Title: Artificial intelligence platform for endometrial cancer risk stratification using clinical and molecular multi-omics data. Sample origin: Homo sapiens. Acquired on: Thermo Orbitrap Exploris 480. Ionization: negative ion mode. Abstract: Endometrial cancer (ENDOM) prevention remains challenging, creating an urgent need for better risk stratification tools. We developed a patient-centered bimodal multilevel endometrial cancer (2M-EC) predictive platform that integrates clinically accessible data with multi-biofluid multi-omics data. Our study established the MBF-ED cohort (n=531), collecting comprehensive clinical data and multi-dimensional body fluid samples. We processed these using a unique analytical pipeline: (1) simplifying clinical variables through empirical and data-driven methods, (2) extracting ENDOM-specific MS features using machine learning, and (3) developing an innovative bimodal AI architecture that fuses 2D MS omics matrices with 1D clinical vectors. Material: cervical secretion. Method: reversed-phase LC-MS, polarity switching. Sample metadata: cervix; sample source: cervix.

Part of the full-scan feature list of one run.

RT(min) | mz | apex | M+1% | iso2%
7.79 | 297.116 | 5.8e5 | - | -
7.80 | 313.181 | 1.3e6 | 18 | -
7.80 | 315.254 | 5.8e5 | - | -
7.81 | 283.110 | 7.1e5 | 18 | -
7.81 | 230.155 | 7.0e5 | 17 | -
7.81 | 255.196 | 4.7e5 | - | -
7.82 | 463.306 | 3.3e5 | - | -
7.82 | 507.179 | 3.2e5 | - | -
7.83 | 183.139 | 2.6e6 | 12 | -
7.83 | 285.207 | 1.6e6 | 17 | -
7.83 | 223.134 | 5.3e5 | - | -
7.84 | 567.275 | 1.2e6 | 39 | -
7.84 | 470.349 | 9.0e5 | 30 | -
7.84 | 530.381 | 5.4e5 | 28 | -
7.84 | 527.406 | 4.3e5 | 37 | -
7.85 | 89.024 | 3.7e6 | - | -
7.85 | 275.165 | 1.0e6 | 14 | -
7.86 | 391.285 | 3.1e6 | 26 | -
7.86 | 241.181 | 4.1e5 | - | -
7.87 | 306.117 | 1.5e6 | - | -
7.87 | 101.061 | 8.7e5 | - | -
7.87 | 412.116 | 7.6e5 | 49 | -
7.87 | 317.212 | 5.1e5 | - | -
7.87 | 323.223 | 4.8e5 | - | -
7.87 | 129.976 | 4.3e5 | - | -
7.87 | 328.213 | 4.2e5 | - | -
7.87 | 435.206 | 3.5e5 | - | -
7.88 | 253.142 | 2.3e6 | 9 | -
7.88 | 96.960 | 2.1e6 | - | -
7.88 | 248.165 | 1.9e6 | 21 | -
7.88 | 116.921 | 1.4e6 | - | -
7.88 | 220.171 | 9.3e5 | - | -
7.88 | 103.040 | 8.6e5 | - | -
7.88 | 119.947 | 8.1e5 | - | -
7.88 | 239.126 | 5.4e5 | - | -
7.88 | 195.139 | 5.3e5 | 19 | -
7.88 | 256.116 | 4.4e5 | - | -
7.88 | 407.164 | 3.6e5 | - | -
7.90 | 101.934 | 2.9e6 | - | -
7.90 | 342.265 | 1.3e6 | 18 | -
7.90 | 278.249 | 9.0e5 | 20 | -
7.90 | 332.236 | 5.8e5 | 21 | 28
7.90 | 194.906 | 4.5e5 | - | -
7.90 | 340.249 | 4.1e5 | - | -
7.90 | 636.495 | 3.6e5 | 40 | -
7.90 | 215.165 | 3.5e5 | - | -
7.91 | 269.212 | 3.3e6 | 18 | 2
7.91 | 257.155 | 5.4e5 | - | -
7.91 | 319.228 | 5.1e5 | - | -
7.91 | 262.181 | 4.0e5 | - | -
7.91 | 325.133 | 3.5e5 | - | -
7.92 | 315.254 | 1.5e6 | 15 | -
7.92 | 307.122 | 1.2e6 | 18 | -
7.92 | 280.622 | 4.4e5 | 49 | -
7.92 | 560.262 | 3.4e5 | - | -
7.93 | 498.262 | 5.8e5 | 26 | -
7.93 | 465.370 | 4.3e5 | 25 | -
7.93 | 327.163 | 4.3e5 | - | -
7.93 | 511.304 | 4.1e5 | - | -
7.94 | 288.106 | 1.4e6 | 18 | -
7.95 | 337.133 | 2.0e6 | 20 | -
7.95 | 431.317 | 1.5e6 | 25 | -
7.95 | 526.315 | 1.0e6 | 30 | -
7.95 | 526.258 | 6.3e5 | 29 | -
7.96 | 452.278 | 1.0e6 | 23 | -
7.96 | 246.150 | 8.4e5 | - | -
7.96 | 101.061 | 7.8e5 | - | -
7.97 | 275.165 | 1.0e6 | 14 | -
7.97 | 256.192 | 1.0e6 | 11 | -
7.97 | 552.331 | 5.7e5 | - | -
7.97 | 418.973 | 5.1e5 | - | -
7.97 | 478.294 | 4.5e5 | - | -
7.97 | 615.295 | 3.3e5 | - | -
7.98 | 96.960 | 1.8e6 | - | -
7.98 | 297.243 | 9.4e5 | 21 | -
7.99 | 354.265 | 1.9e6 | 19 | -
7.99 | 484.364 | 1.9e6 | 29 | 6
8.01 | 241.181 | 5.2e5 | - | -
8.02 | 74.025 | 1.3e6 | - | -
8.02 | 353.179 | 6.9e5 | 17 | -
8.02 | 307.176 | 6.5e5 | - | -
8.02 | 237.149 | 4.6e5 | - | -
8.03 | 293.212 | 1.5e6 | 21 | -
8.03 | 435.102 | 1.3e6 | 31 | -
8.04 | 312.254 | 5.9e5 | - | -
8.04 | 333.205 | 4.2e5 | - | -
8.04 | 353.231 | 3.6e5 | - | -
8.05 | 291.196 | 2.7e6 | 25 | -
8.06 | 450.262 | 2.2e6 | 22 | -
8.06 | 263.150 | 1.4e6 | - | -
8.06 | 310.239 | 1.0e6 | 23 | -
8.07 | 478.294 | 2.1e6 | 24 | -
8.07 | 552.331 | 2.1e6 | 28 | -
8.07 | 103.040 | 7.7e5 | - | -
8.07 | 465.370 | 6.5e5 | 28 | -
8.08 | 498.930 | 2.9e6 | 9 | -
8.08 | 626.346 | 1.7e6 | 43 | 9
8.08 | 343.228 | 1.7e6 | 28 | -
8.08 | 96.960 | 1.6e6 | - | -
8.08 | 552.308 | 1.3e6 | 39 | -
